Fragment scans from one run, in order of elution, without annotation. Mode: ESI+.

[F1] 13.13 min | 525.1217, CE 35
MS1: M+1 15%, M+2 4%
> 30 %	363.0917
5–30 %	354.1337

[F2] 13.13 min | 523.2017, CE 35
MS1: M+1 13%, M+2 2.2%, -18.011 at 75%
> 30 %	325.0815 486.8019
5–30 %	271.1871 276.1915 326.2792 342.9623 344.2650 502.9578

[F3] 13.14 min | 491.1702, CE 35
> 30 %	148.9816
5–30 %	240.2897 328.9270
≤ 5 %	325.1214 472.7931 473.4187

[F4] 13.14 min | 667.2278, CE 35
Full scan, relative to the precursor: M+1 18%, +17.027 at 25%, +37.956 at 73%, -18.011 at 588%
> 30 %	325.0306
5–30 %	270.9412 288.8173 486.0361 486.8228 648.9324
≤ 5 %	246.8644 253.1131 289.8642 325.9915 415.3585 487.7064 594.5922 630.8232

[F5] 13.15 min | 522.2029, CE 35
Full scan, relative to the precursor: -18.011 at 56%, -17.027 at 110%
> 30 %	324.9978 342.8201 486.6870 505.0107

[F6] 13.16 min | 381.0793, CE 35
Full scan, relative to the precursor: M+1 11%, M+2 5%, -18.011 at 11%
> 30 %	200.9907 219.0498
≤ 5 %	363.2668

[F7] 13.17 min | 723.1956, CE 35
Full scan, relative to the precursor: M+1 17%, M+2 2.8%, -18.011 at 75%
> 30 %	289.1679 602.8776

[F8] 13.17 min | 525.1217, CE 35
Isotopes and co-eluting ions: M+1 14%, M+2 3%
> 30 %	363.1708
5–30 %	354.2036
≤ 5 %	273.1431

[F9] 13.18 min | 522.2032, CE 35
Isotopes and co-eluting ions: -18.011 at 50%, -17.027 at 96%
> 30 %	282.2985 297.7371 342.1706 504.4317

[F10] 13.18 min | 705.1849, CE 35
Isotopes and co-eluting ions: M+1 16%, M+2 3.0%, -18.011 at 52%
> 30 %	543.2672
5–30 %	363.1716 381.1403 525.3112
≤ 5 %	533.2426

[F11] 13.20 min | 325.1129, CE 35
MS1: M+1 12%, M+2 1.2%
> 30 %	271.1069 288.8726
5–30 %	126.9656 144.9063 162.8351 253.1024 258.8848 268.1825 288.1881 307.1322
≤ 5 %	96.9960 216.9917 222.9858 247.0679 269.2991

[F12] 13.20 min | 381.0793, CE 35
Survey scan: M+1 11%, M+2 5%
> 30 %	200.9723 219.0559
≤ 5 %	363.1952

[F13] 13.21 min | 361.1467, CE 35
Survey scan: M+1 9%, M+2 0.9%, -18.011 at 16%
> 30 %	324.8477 342.8160
5–30 %	180.9876 199.0830 288.9793 306.8820 324.1543 325.9166 343.9410
≤ 5 %	126.9371 144.8596 162.9468 258.9321

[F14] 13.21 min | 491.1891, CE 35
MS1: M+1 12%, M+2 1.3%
> 30 %	149.0193
5–30 %	268.3753 296.5369
≤ 5 %	329.1347

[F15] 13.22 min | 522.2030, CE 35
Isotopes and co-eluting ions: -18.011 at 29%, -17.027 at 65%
> 30 %	268.4615 270.3401 298.4790
5–30 %	289.1486 296.5587 297.4523 325.0516

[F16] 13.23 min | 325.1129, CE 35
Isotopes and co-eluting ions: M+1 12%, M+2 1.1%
> 30 %	288.8875
5–30 %	126.9352 144.9859 162.8752 252.9839 258.8231 268.1764 271.0134 307.1389
≤ 5 %	96.9450 217.0575 222.9676 247.0682 269.2661

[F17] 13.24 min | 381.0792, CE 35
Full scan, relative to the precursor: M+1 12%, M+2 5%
> 30 %	201.0168 218.9529
≤ 5 %	320.9704

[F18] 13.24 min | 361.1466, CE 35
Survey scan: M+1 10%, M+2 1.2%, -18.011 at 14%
> 30 %	324.8364 342.8131
5–30 %	180.9827 199.0616 288.9244 307.0128 325.9836 344.0059
≤ 5 %	126.9904 145.0173 162.8964 258.8917 276.9061 306.3154 323.7140

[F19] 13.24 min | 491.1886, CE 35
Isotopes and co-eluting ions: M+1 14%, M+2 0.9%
> 30 %	148.9910
5–30 %	235.1121 296.3624
≤ 5 %	310.6910

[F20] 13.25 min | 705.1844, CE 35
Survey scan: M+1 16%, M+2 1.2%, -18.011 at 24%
> 30 %	525.2101 543.2060
5–30 %	363.1895 381.2120 533.3189
≤ 5 %	362.3164

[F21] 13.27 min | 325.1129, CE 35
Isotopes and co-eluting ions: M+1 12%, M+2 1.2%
> 30 %	162.9652 271.0841 288.8657
5–30 %	127.0271 144.9508 253.0595 258.8798 268.1603 269.2451 288.2127 307.0303
≤ 5 %	96.9848 217.0221 222.9323 247.0355 258.1598

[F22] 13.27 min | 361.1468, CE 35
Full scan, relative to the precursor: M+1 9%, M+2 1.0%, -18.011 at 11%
> 30 %	324.8934 342.8720
5–30 %	144.9067 181.0589 199.1005 288.9918 306.9183 324.2371 325.8612 342.2008 343.8042
≤ 5 %	127.0408 162.9074 247.1327 258.7875 276.9129

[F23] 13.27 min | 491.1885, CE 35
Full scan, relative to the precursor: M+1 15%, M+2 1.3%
> 30 %	148.9859
5–30 %	235.0339 327.8700 473.1211

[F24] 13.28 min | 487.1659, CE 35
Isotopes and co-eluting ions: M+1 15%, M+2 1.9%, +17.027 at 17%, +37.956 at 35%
> 30 %	325.1106

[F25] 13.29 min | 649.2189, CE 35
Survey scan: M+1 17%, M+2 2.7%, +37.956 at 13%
> 30 %	324.9886
5–30 %	469.0902 573.4376 595.2794

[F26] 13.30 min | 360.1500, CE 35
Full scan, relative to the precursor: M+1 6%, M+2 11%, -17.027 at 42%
> 30 %	324.8857 342.8760
≤ 5 %	127.0565 162.0319 180.0838 197.9968 276.8257 288.7520 343.9807

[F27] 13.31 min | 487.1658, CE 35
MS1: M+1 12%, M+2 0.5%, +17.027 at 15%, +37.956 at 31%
> 30 %	195.0586 413.6008

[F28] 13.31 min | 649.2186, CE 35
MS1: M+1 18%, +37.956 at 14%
> 30 %	271.0624 308.9243 325.1916 486.0616

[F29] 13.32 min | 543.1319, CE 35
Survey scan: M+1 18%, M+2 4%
> 30 %	363.0851 381.1201
5–30 %	364.1965 382.1294

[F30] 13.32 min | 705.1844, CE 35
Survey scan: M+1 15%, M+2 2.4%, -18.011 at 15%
> 30 %	525.2661 543.1976
5–30 %	363.1695 381.1489 533.3075
≤ 5 %	362.2659

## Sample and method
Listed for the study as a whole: Petroselinum crispum, blank sample
Acquired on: LTQ-FT (Thermo Fisher Scientific)
Run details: tissue: root; cultivar: Paramount; organism: Petroselinum crispum; treatment: cultivation shelf grown, 15N labeled
Data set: LC-MS analysis of parsley
